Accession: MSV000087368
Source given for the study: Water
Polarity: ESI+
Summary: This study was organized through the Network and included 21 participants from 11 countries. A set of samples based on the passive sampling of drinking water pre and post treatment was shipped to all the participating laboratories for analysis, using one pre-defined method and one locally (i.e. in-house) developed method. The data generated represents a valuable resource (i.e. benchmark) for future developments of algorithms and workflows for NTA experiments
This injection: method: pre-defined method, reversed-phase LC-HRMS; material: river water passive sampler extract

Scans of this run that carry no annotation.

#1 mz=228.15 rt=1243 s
m/z,Intensität
55.052,95
55.054,76
57.066,83
57.068,100
67.052,43
77.037,66
77.039,58
79.053,51
81.068,66
91.052,55
93.067,78
105.068,59
109.100,48
215.121,46

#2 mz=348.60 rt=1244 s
m/z,Intensität
73.047,23
121.099,23
164.917,42
164.921,23
203.049,25
210.107,100
210.113,67
327.065,29
327.070,40
327.075,74
327.083,52
328.081,23
338.341,27
341.263,26

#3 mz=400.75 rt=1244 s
m/z,Intensität
164.914,31
164.919,64
164.926,31
180.893,21
186.908,21
283.261,55
283.271,36
301.136,31
311.296,100
311.304,39
312.300,23
383.302,22
391.245,29
399.179,21

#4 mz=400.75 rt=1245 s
m/z,Intensität
109.100,23
164.919,57
164.923,35
283.259,45
283.264,38
283.273,26
301.136,26
301.146,23
311.281,29
311.291,100
311.296,77
311.301,34
385.286,30
391.239,20

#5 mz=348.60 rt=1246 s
m/z,Intensität
57.068,30
89.056,24
95.083,27
98.982,60
164.915,21
164.919,29
164.923,25
192.093,30
192.099,29
203.045,24
203.051,22
210.107,100
327.073,73
327.086,36

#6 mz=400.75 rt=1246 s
m/z,Intensität
164.915,41
164.923,45
283.254,38
283.261,64
283.273,27
301.134,31
301.142,36
301.149,32
311.289,99
311.297,100
312.290,28
327.068,29
327.073,29
385.292,33

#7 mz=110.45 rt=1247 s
m/z,Intensität
51.022,16
55.053,54
58.064,100
59.072,28
62.927,49
64.925,10
65.037,44
67.053,37
77.037,36
79.052,29
80.972,25
81.068,11
91.053,39
93.043,20

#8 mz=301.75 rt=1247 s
m/z,Intensität
69.069,14
91.053,9
135.041,11
139.108,9
139.113,10
161.091,13
161.096,19
164.917,10
165.045,50
165.049,25
205.037,79
205.043,100
206.043,13
245.067,13

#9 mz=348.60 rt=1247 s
m/z,Intensität
57.069,23
164.917,28
192.099,33
210.105,87
210.109,100
210.117,34
324.322,31
326.962,27
327.066,46
327.076,80
338.339,26
338.347,31
341.264,24
341.269,29

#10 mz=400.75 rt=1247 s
m/z,Intensität
164.914,21
164.917,37
164.926,22
283.257,40
283.264,88
287.121,22
301.137,33
301.146,29
311.294,100
312.296,32
327.076,27
327.081,23
327.089,28
399.182,24

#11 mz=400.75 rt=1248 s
m/z,Intensität
57.067,16
164.915,31
164.923,29
180.893,15
184.886,38
189.012,19
283.259,52
301.146,41
311.294,100
312.296,21
327.076,40
385.237,17
385.295,17
399.210,17

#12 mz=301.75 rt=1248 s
m/z,Intensität
55.052,10
69.067,10
135.041,13
135.046,8
139.112,11
161.094,13
164.914,9
165.045,29
205.041,100
206.041,10
207.037,13
245.067,9
245.071,8
245.076,11

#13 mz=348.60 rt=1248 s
m/z,Intensität
57.068,37
98.981,32
164.914,27
164.919,37
192.097,35
192.101,27
210.103,43
210.109,100
210.113,64
327.071,49
327.078,65
327.086,31
338.337,26
338.342,32

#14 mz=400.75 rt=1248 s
m/z,Intensität
57.067,22
149.019,17
164.917,49
184.889,15
186.910,18
189.016,15
283.261,65
284.264,16
301.137,39
311.292,100
312.293,22
327.073,40
385.289,25
399.190,16

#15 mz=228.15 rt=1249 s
m/z,Intensität
55.052,100
55.055,62
57.068,88
69.068,86
77.035,57
77.038,66
79.051,50
81.068,60
91.051,59
91.054,70
93.066,70
93.069,79
105.067,52
119.082,50

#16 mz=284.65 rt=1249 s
m/z,Intensität
55.052,43
57.068,84
83.084,42
88.074,34
89.060,39
109.100,34
119.085,36
164.919,51
201.044,100
201.048,95
266.994,44
267.001,42
279.090,56
279.097,57

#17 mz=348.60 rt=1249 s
m/z,Intensität
57.067,24
57.069,30
69.069,33
98.982,26
109.098,27
135.112,23
164.915,39
164.919,40
210.107,100
327.066,25
327.071,63
327.078,73
328.087,28
341.258,35

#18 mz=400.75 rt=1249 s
m/z,Intensität
164.915,33
164.921,29
164.926,25
283.254,34
283.264,37
301.137,23
301.141,23
311.294,100
311.304,39
312.295,25
327.068,23
327.076,28
327.081,23
327.086,35

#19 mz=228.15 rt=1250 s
m/z,Intensität
55.051,77
55.053,75
57.066,54
57.068,100
71.083,53
77.036,63
77.038,75
79.053,68
91.051,50
91.054,58
93.065,55
93.067,52
95.083,51
105.070,56

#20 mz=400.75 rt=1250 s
m/z,Intensität
164.917,26
283.261,26
283.271,15
301.141,27
301.146,14
311.289,75
311.296,100
311.309,13
312.290,11
312.300,18
312.308,13
327.068,19
327.075,32
327.083,30

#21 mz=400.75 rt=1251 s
m/z,Intensität
57.067,10
149.021,9
164.915,21
180.895,11
186.912,11
189.010,10
283.266,32
301.136,19
311.296,100
312.295,23
327.075,28
383.145,10
385.284,10
399.181,9

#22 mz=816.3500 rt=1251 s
m/z,Intensität
89.060,45
133.083,64
177.112,41
547.325,47
591.348,23
746.564,100
747.573,42
751.494,23
751.521,43
769.468,25
769.495,31
790.596,61
791.587,33
795.545,25

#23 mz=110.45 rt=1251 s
m/z,Intensität
51.021,22
55.052,71
58.064,100
59.070,24
59.072,27
62.927,44
65.037,40
67.052,46
77.036,32
77.038,31
79.051,26
79.053,29
80.971,23
91.053,37

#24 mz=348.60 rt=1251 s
m/z,Intensität
57.069,34
69.066,28
71.084,23
98.981,37
109.097,23
121.099,26
164.917,41
192.099,32
203.047,24
210.105,81
210.109,100
327.076,55
338.334,27
338.342,38

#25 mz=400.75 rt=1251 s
m/z,Intensität
89.060,12
164.914,12
164.919,17
283.259,21
283.264,21
283.268,13
301.137,19
311.296,100
311.301,55
311.314,19
312.293,21
312.300,25
327.073,27
327.078,22

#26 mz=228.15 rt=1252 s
m/z,Intensität
55.051,73
55.053,100
55.056,45
57.067,94
69.068,51
77.036,54
79.051,47
81.067,61
81.069,55
83.047,46
91.050,63
91.053,66
93.068,71
215.120,43

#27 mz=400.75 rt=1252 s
m/z,Intensität
57.069,7
164.914,14
180.891,6
189.012,5
283.261,23
284.259,6
301.139,13
311.294,100
312.298,24
327.078,14
373.250,5
385.295,6
391.253,5
399.176,6

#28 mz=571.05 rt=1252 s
m/z,Intensität
89.057,84
133.082,72
133.085,100
164.917,32
177.109,39
177.112,31
180.889,29
180.897,28
327.197,30
371.224,27
531.225,34
531.232,28
531.248,28
556.461,35

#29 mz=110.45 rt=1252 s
m/z,Intensität
51.022,20
55.052,63
58.063,100
59.072,30
62.927,60
65.037,42
67.053,47
69.067,18
77.036,29
77.038,31
79.054,34
80.972,30
91.053,48
93.043,24

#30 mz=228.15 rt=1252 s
m/z,Intensität
55.052,100
57.067,98
57.069,94
77.037,60
79.054,60
91.049,51
91.051,46
91.054,47
93.066,68
93.069,71
105.067,64
111.041,49
119.082,50
215.126,62

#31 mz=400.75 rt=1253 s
m/z,Intensität
57.068,5
109.103,5
164.917,14
180.895,6
184.884,5
186.914,5
283.259,15
301.137,13
311.294,100
312.298,17
327.078,14
372.347,5
385.295,5
399.182,6

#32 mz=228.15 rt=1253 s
m/z,Intensität
55.052,85
57.067,92
57.069,100
69.067,51
77.038,86
81.067,75
91.054,58
93.068,85
95.081,70
105.069,59
107.084,51
119.081,46
119.084,47
215.122,57

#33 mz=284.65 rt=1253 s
m/z,Intensität
55.051,55
57.068,75
57.070,59
69.068,100
81.067,45
89.057,53
89.060,60
109.098,49
201.038,74
201.042,88
201.046,87
279.086,56
279.090,58
279.100,55

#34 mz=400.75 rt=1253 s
m/z,Intensität
57.067,6
57.069,6
164.914,9
164.919,10
283.261,15
283.269,11
301.137,11
301.142,11
301.151,6
311.292,100
312.298,20
312.305,11
327.076,8
327.083,10

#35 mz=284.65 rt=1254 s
m/z,Intensität
55.051,68
57.066,59
57.070,52
79.050,41
81.068,52
89.058,77
109.098,81
164.917,70
164.921,64
201.044,100
267.001,48
279.088,57
279.093,65
279.097,44

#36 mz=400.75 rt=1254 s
m/z,Intensität
164.917,11
164.921,10
283.261,14
283.273,7
301.134,9
301.139,11
301.144,10
311.294,100
311.309,13
312.296,16
312.308,10
327.076,8
327.083,9
385.303,8

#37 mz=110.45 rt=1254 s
m/z,Intensität
51.022,19
55.052,64
58.064,100
59.071,25
62.927,47
64.925,13
65.037,34
67.053,43
69.068,20
77.037,31
79.051,30
80.973,21
91.053,42
93.042,18

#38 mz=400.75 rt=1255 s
m/z,Intensität
57.069,5
164.917,11
180.893,4
283.261,15
284.264,5
301.139,13
311.292,100
312.298,19
313.296,4
327.081,7
385.284,5
399.173,4

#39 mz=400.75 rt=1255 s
m/z,Intensität
149.024,7
164.919,21
164.926,8
283.256,12
283.261,14
283.268,13
301.136,10
301.146,13
311.294,100
311.311,13
312.293,18
312.298,21
312.305,15
327.080,7

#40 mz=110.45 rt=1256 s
m/z,Intensität
51.022,18
55.053,63
58.064,100
59.072,23
62.927,40
65.037,28
65.040,22
67.052,38
69.069,17
77.036,26
79.052,30
80.973,28
91.053,32
93.042,18

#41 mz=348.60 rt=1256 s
m/z,Intensität
57.069,44
69.068,42
81.068,37
98.981,33
121.099,34
164.915,41
210.099,40
210.111,100
327.068,38
327.075,53
327.086,41
338.336,33
338.342,39
338.347,36

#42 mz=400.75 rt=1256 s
m/z,Intensität
164.917,10
164.921,12
283.259,14
283.263,11
301.134,10
301.144,11
311.291,81
311.296,100
311.318,6
312.288,9
312.298,19
327.073,8
383.310,6
399.179,6

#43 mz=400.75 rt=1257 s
m/z,Intensität
164.921,20
180.889,8
184.885,7
189.012,7
283.266,18
284.264,10
301.141,19
311.294,100
311.314,14
312.295,17
327.073,9
383.305,7
385.234,7
385.286,9

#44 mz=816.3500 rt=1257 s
m/z,Intensität
89.057,53
133.085,100
177.110,65
503.301,49
503.313,44
702.533,95
707.472,44
707.505,69
723.467,49
746.557,46
751.505,47
769.476,41
769.499,46
790.592,40

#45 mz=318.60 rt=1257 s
m/z,Intensität
57.068,16
60.080,10
161.091,9
161.096,13
165.043,18
165.047,18
165.054,8
311.291,7
312.335,9
312.350,31
312.360,100
313.353,12
313.360,21
313.368,32

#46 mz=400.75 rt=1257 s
m/z,Intensität
57.067,9
149.024,12
164.919,13
164.923,14
283.249,8
283.259,19
283.268,10
301.139,22
301.149,12
311.294,100
311.309,18
312.283,10
312.293,14
312.298,12

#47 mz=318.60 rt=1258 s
m/z,Intensität
60.081,9
98.983,4
161.094,5
165.047,13
165.052,4
312.360,100
313.353,9
313.358,12
313.363,19
313.378,8

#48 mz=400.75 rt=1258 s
m/z,Intensität
164.913,12
164.921,21
180.889,10
189.018,11
283.254,17
283.261,28
301.129,19
301.136,23
301.141,31
311.291,97
311.296,100
312.288,13
312.295,17
312.303,16

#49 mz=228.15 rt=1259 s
m/z,Intensität
55.051,75
57.068,100
77.036,72
77.038,56
79.051,60
81.068,58
91.053,61
93.066,67
93.069,94
95.084,97
105.066,54
111.044,54
119.082,56
215.122,54

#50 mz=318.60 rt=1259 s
m/z,Intensität
60.080,8
165.045,5
312.362,100
313.360,18
313.365,18

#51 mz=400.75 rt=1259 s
m/z,Intensität
81.066,17
164.917,22
164.923,28
283.263,32
283.271,19
283.280,15
301.136,44
301.141,25
301.149,23
311.291,100
312.293,21
312.298,30
312.303,24
327.075,14

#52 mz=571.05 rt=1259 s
m/z,Intensität
133.082,31
164.915,30
164.921,34
180.893,20
515.266,22
519.235,100
519.254,22
519.260,21
520.233,31
520.243,25
531.241,25
531.248,32
531.254,26
547.220,19

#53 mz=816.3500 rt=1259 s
m/z,Intensität
133.084,100
177.110,51
503.301,65
702.533,59
707.490,61
723.464,68
723.482,61
724.468,38
746.565,39
751.502,40
751.517,46
767.495,43
769.487,37
769.507,32

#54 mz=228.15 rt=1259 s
m/z,Intensität
55.052,85
57.069,90
69.067,48
77.037,64
79.051,49
79.053,63
81.068,53
88.075,47
91.053,53
91.055,60
93.068,100
95.085,52
105.067,45
215.124,46

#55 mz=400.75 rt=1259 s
m/z,Intensität
164.915,22
164.919,17
164.923,17
189.012,15
283.257,28
283.264,21
283.268,18
301.137,22
301.141,27
302.144,13
311.291,100
311.299,52
311.304,31
312.295,26

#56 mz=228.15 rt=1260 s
m/z,Intensität
55.053,83
57.068,81
77.037,100
79.052,54
81.067,54
91.053,69
93.069,57
95.083,42
102.091,50
105.069,52
109.101,41
119.084,39
215.120,47
215.124,68

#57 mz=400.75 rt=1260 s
m/z,Intensität
133.085,16
164.917,34
164.923,23
164.926,21
186.909,16
283.264,41
283.271,30
301.139,46
301.154,17
311.291,100
311.306,37
312.290,21
312.295,18
312.300,18

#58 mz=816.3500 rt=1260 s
m/z,Intensität
133.084,100
177.110,62
503.304,59
547.329,42
702.537,98
707.491,90
723.468,53
746.569,65
747.574,46
751.517,59
767.487,65
769.496,56
786.386,56
786.410,49

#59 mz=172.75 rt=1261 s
m/z,Intensität
55.053,83
57.069,15
62.927,12
65.036,13
67.053,100
77.037,16
79.053,28
81.068,20
91.053,21
93.069,15
95.083,11
105.069,13
107.046,11
109.100,25

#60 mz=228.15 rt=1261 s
m/z,Intensität
55.052,95
57.067,80
57.069,100
77.037,65
79.051,58
81.068,63
91.053,84
93.066,68
93.070,55
95.084,49
105.067,54
105.071,49
119.084,59
215.126,54
